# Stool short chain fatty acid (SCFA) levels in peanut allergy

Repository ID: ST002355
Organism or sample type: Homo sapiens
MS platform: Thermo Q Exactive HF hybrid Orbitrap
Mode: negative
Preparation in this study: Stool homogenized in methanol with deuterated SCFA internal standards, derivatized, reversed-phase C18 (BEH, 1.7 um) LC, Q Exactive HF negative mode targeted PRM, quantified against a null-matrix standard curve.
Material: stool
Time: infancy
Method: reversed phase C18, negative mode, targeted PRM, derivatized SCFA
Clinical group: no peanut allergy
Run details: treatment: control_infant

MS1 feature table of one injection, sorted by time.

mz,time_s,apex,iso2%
275.126,296,2.7e4,-
279.110,296,2.6e4,-
295.116,296,2.3e4,-
312.095,296,2.2e4,-
374.122,296,2.2e4,-
313.117,297,2.6e4,-
162.838,297,2.4e4,-
186.929,297,1.9e4,-
199.073,297,4.8e4,-
188.067,297,4.1e4,-
238.073,297,3.0e4,-
195.060,297,2.9e4,-
337.127,297,2.3e4,-
171.052,297,2.2e4,-
318.132,297,2.0e4,-
174.051,297,3.6e4,-
175.027,297,3.2e4,-
256.069,297,2.8e4,-
170.012,297,2.4e4,-
300.085,297,2.2e4,-
158.056,297,5.0e4,-
212.983,297,2.6e4,-
236.115,297,2.4e4,-
226.050,297,2.3e4,-
199.981,297,2.2e4,-
176.093,298,2.8e4,-
191.931,298,2.7e4,-
302.090,298,2.6e4,-
257.958,298,2.5e4,-
262.058,298,2.3e4,-
173.023,298,2.1e4,-
204.036,298,2.0e4,-
232.935,299,2.4e4,-
188.066,299,3.0e4,-
160.070,299,2.3e4,-
199.073,299,4.8e4,-
231.052,299,3.5e4,-
347.111,299,3.2e4,-
356.112,299,2.6e4,-
171.077,299,2.4e4,-
278.126,299,2.3e4,-
163.027,299,2.3e4,-
214.039,299,2.2e4,-
152.001,299,2.1e4,-
203.034,299,1.9e4,-
248.887,300,2.7e4,-
216.013,300,2.6e4,-
179.936,300,2.1e4,-
161.056,300,3.2e4,-
288.085,300,3.0e4,-
178.081,300,2.4e4,-
191.931,300,3.1e4,-
167.020,300,2.6e4,-
206.972,300,2.8e4,-
221.903,300,2.5e4,-
188.067,301,3.7e4,-
174.051,301,3.1e4,-
295.116,301,2.3e4,-
282.121,301,2.2e4,-
279.121,301,2.2e4,-
236.929,301,3.8e4,-
156.049,301,2.6e4,-
226.058,301,2.7e4,-
226.050,302,1.7e4,-
296.090,302,2.4e4,-
196.083,302,2.3e4,-
240.100,302,1.9e4,-
187.039,302,2.6e4,-
152.925,303,2.4e4,-
163.907,303,2.6e4,-
191.931,303,2.6e4,-
233.087,303,2.2e4,-
218.057,304,3.1e4,-
339.132,304,2.5e4,-
330.096,304,2.9e4,-
255.110,304,2.8e4,-
174.051,304,2.8e4,-
156.940,304,2.8e4,-
334.127,304,2.7e4,-
341.112,304,2.6e4,-
347.111,304,2.6e4,-
302.090,304,2.6e4,-
343.127,304,2.6e4,-
295.116,304,2.5e4,-
315.085,304,2.4e4,-
190.014,304,2.4e4,-
160.070,304,2.1e4,-
311.101,304,2.0e4,-
284.100,304,3.6e4,-
192.060,304,3.4e4,-
156.077,304,3.1e4,-
259.084,304,3.0e4,-
355.128,304,2.9e4,-
260.090,304,2.9e4,-
320.100,304,2.8e4,-
318.132,304,2.7e4,-
278.126,304,2.7e4,-
254.079,304,2.5e4,-
271.105,304,2.4e4,-
187.073,304,2.3e4,-
181.051,304,2.2e4,-
279.074,304,2.2e4,-
173.023,304,2.2e4,-
307.080,304,2.1e4,-
206.034,305,2.3e4,-
337.116,305,4.5e4,-
342.132,305,3.2e4,-
161.056,305,3.8e4,-
223.074,305,3.0e4,-
175.027,305,2.8e4,-
171.077,305,2.6e4,-
156.049,305,2.5e4,-
167.020,305,2.5e4,-
235.047,305,2.4e4,-
173.020,305,2.1e4,-
248.887,306,2.6e4,-
190.014,307,2.1e4,-
236.068,307,2.5e4,-
221.903,307,2.1e4,-
226.050,307,2.1e4,-
258.111,307,2.3e4,-
172.072,307,3.0e4,-
268.084,308,2.9e4,-
217.050,308,2.9e4,-
362.122,308,2.4e4,-
205.036,308,2.3e4,-
182.093,308,2.1e4,-
218.057,308,2.7e4,-
203.034,308,2.5e4,-
257.958,308,2.2e4,-
201.063,308,2.1e4,-
195.060,309,2.5e4,-
314.137,309,2.2e4,-
197.057,309,2.2e4,-
214.039,309,2.2e4,-
236.115,309,2.0e4,-
206.033,309,2.6e4,-
236.929,309,3.5e4,-
152.925,309,2.4e4,-
191.931,309,2.0e4,-
259.084,310,2.8e4,-
245.104,310,2.0e4,-
309.122,310,2.2e4,-
187.073,310,2.2e4,-
172.072,311,3.7e4,-
277.094,311,3.6e4,-
231.052,311,3.5e4,-
231.063,311,3.4e4,-
284.100,311,3.3e4,-
161.054,311,3.0e4,-
197.046,311,2.9e4,-
296.090,311,2.8e4,-
339.132,311,2.8e4,-
322.116,311,2.8e4,-
326.137,311,2.8e4,-
204.041,311,2.7e4,-
217.050,311,2.7e4,-
226.050,311,2.6e4,-
279.110,311,2.6e4,-
212.983,311,2.6e4,-
249.111,311,2.6e4,-
156.940,311,2.5e4,-
356.112,311,2.5e4,-
176.093,311,2.4e4,-
345.132,311,2.4e4,-
232.935,311,2.3e4,-
343.127,311,2.3e4,-
233.985,311,2.2e4,-
265.106,311,3.5e4,-
215.105,312,2.6e4,-
226.058,312,2.6e4,-
191.931,312,2.2e4,-
170.012,312,2.4e4,-
245.104,312,2.3e4,-
183.077,312,2.0e4,-
360.106,313,3.4e4,-
260.090,313,2.9e4,-
320.100,313,2.7e4,-
299.101,313,2.5e4,-
224.094,313,2.4e4,-
298.116,313,2.0e4,-
175.027,313,2.7e4,-
186.929,313,2.6e4,-
206.093,313,2.3e4,-
160.841,313,2.9e4,-
152.925,313,2.2e4,-
217.962,313,2.7e4,-
171.077,313,2.7e4,-
205.867,314,2.3e4,-
310.116,315,2.4e4,-
174.025,315,2.6e4,-
187.039,315,2.3e4,-
224.057,315,2.1e4,-
211.062,315,3.6e4,-
295.116,315,2.8e4,-
330.096,315,2.6e4,-
204.041,315,2.5e4,-
263.104,316,3.4e4,-
226.047,316,2.7e4,-
371.901,316,2.6e4,-
254.105,316,2.5e4,-
156.940,316,1.9e4,-
248.887,316,1.9e4,-
286.095,316,3.6e4,-
181.051,316,2.9e4,-
258.111,316,2.8e4,-
268.084,316,2.6e4,-
174.051,316,2.5e4,-
300.085,316,2.5e4,-
277.094,316,2.5e4,-
254.068,316,2.4e4,-
345.132,316,2.4e4,-
156.049,316,2.4e4,-
334.127,316,2.3e4,-
367.128,316,2.2e4,-
318.132,316,2.2e4,-
309.122,316,2.0e4,-
245.068,316,4.3e4,-
188.067,316,4.0e4,-
281.101,316,3.9e4,-
228.052,316,3.8e4,-
326.101,316,3.1e4,-
329.101,316,3.1e4,-
306.121,316,2.9e4,-
259.084,316,2.8e4,-
355.128,316,2.8e4,-
343.127,316,2.8e4,-
236.115,316,2.7e4,-
195.060,316,2.7e4,-
271.105,316,2.6e4,-
214.047,316,2.5e4,-
295.106,316,2.4e4,-
285.074,316,2.3e4,-
226.058,316,2.2e4,-
362.122,316,2.2e4,-
267.085,316,2.1e4,-
189.089,316,2.2e4,-
161.055,317,4.1e4,-
172.072,317,3.1e4,-
156.031,317,2.9e4,-
299.101,317,2.2e4,-
257.958,317,2.6e4,-
233.984,317,2.3e4,-
174.025,318,2.8e4,-
191.931,318,2.0e4,-
251.115,318,2.4e4,-
212.979,318,2.1e4,-
152.925,318,1.9e4,-
205.036,319,2.3e4,-
172.072,319,3.6e4,-
161.055,319,2.9e4,-
180.923,319,2.7e4,-
323.111,319,2.6e4,-
322.116,319,2.5e4,-
254.105,319,3.8e4,-
199.083,319,3.5e4,-
163.009,319,2.8e4,-
197.046,319,2.7e4,-
349.127,319,2.6e4,-
204.041,319,2.5e4,-
195.060,319,2.5e4,-
327.133,319,2.3e4,-
189.061,319,2.0e4,-
240.062,319,2.0e4,-
258.064,320,3.3e4,-
315.085,320,2.4e4,-
171.077,320,2.6e4,-
179.936,320,2.5e4,-
232.935,320,2.1e4,-
320.887,320,2.6e4,-
321.132,321,2.1e4,-
189.089,321,2.3e4,-
280.069,321,2.0e4,-
162.893,321,2.5e4,-
205.867,321,2.4e4,-
191.931,321,2.2e4,-
248.887,321,1.8e4,-
202.083,321,2.8e4,-
334.127,321,2.5e4,-
156.049,321,2.3e4,-
233.985,321,1.9e4,-
307.856,322,2.1e4,-
235.944,322,2.1e4,-
371.901,322,2.4e4,-
320.111,323,2.3e4,-
250.058,323,2.8e4,-
295.095,323,2.4e4,-
172.072,323,2.4e4,-
329.112,323,2.4e4,-
187.039,323,2.3e4,-
251.115,323,2.1e4,-
156.940,323,2.1e4,-
152.925,323,2.6e4,-
316.948,323,2.1e4,-
236.929,323,3.5e4,-
275.012,323,2.6e4,-
268.084,324,2.2e4,-
172.072,324,2.9e4,-
152.001,324,2.5e4,-
187.941,324,2.1e4,-
277.069,324,1.8e4,-
175.027,325,1.9e4,-
178.081,325,2.8e4,-
170.012,325,2.6e4,-
186.929,325,2.5e4,-
224.058,325,2.3e4,-
284.100,325,3.3e4,-
156.031,325,3.1e4,-
231.052,325,3.1e4,-
197.046,325,3.0e4,-
172.072,325,2.9e4,-
295.106,325,2.9e4,-
281.116,325,2.8e4,-
347.111,325,2.7e4,-
255.110,325,2.7e4,-
343.127,325,2.6e4,-
314.137,325,2.6e4,-
309.096,325,2.6e4,-
240.063,325,2.5e4,-
252.089,325,2.5e4,-
333.096,325,2.5e4,-
320.100,325,2.4e4,-
184.051,325,2.4e4,-
271.105,325,2.4e4,-
295.116,325,2.3e4,-
318.132,325,2.2e4,-
337.117,325,2.2e4,-
280.069,325,2.1e4,-
356.112,325,2.1e4,-
222.052,326,2.9e4,-
202.083,326,2.4e4,-
233.087,326,2.3e4,-
182.093,326,2.2e4,-
236.929,326,3.9e4,-
227.094,326,2.4e4,-
163.009,326,2.4e4,-
197.057,326,2.3e4,-
311.101,326,2.2e4,-
172.072,326,2.8e4,-
231.063,327,2.9e4,-
240.100,327,2.2e4,-
171.077,327,2.2e4,-
251.090,327,3.8e4,-
277.094,327,2.8e4,-
333.132,327,2.6e4,-
233.985,327,2.4e4,-
279.110,327,2.4e4,-
322.116,327,2.3e4,-
321.132,327,2.1e4,-
217.050,327,2.3e4,-
191.076,327,2.1e4,-
163.027,327,1.9e4,-
356.112,328,2.7e4,-
251.115,328,2.5e4,-
206.033,328,2.4e4,-
224.058,328,2.3e4,-
327.121,328,2.1e4,-
198.041,328,1.9e4,-
299.101,328,2.7e4,-
304.914,328,2.0e4,-
282.121,328,1.9e4,-
172.072,328,3.3e4,-
161.055,329,3.2e4,-
251.105,329,2.1e4,-
232.935,329,2.3e4,-
180.923,329,2.8e4,-
371.901,329,2.5e4,-
307.856,329,2.1e4,-
160.014,330,2.8e4,-
189.089,330,2.4e4,-
217.092,330,2.1e4,-
304.117,330,3.2e4,-
250.058,330,3.0e4,-
204.041,330,2.8e4,-
224.058,330,2.8e4,-
337.117,330,2.7e4,-
233.985,330,2.6e4,-
284.100,330,2.5e4,-
240.100,330,2.4e4,-
322.116,330,2.4e4,-
318.096,330,2.4e4,-
288.085,330,2.4e4,-
206.093,330,2.4e4,-
270.085,330,2.3e4,-
244.120,330,2.2e4,-
214.109,330,2.1e4,-
152.001,330,2.0e4,-
261.099,331,3.3e4,-
172.071,331,2.9e4,-
326.101,331,2.9e4,-
236.115,331,2.9e4,-
174.051,331,2.8e4,-
252.089,331,2.7e4,-
236.068,331,2.5e4,-
297.122,331,2.5e4,-
175.027,331,2.1e4,-
341.112,331,2.1e4,-
205.036,331,2.0e4,-
156.031,331,2.4e4,-
253.058,331,2.4e4,-
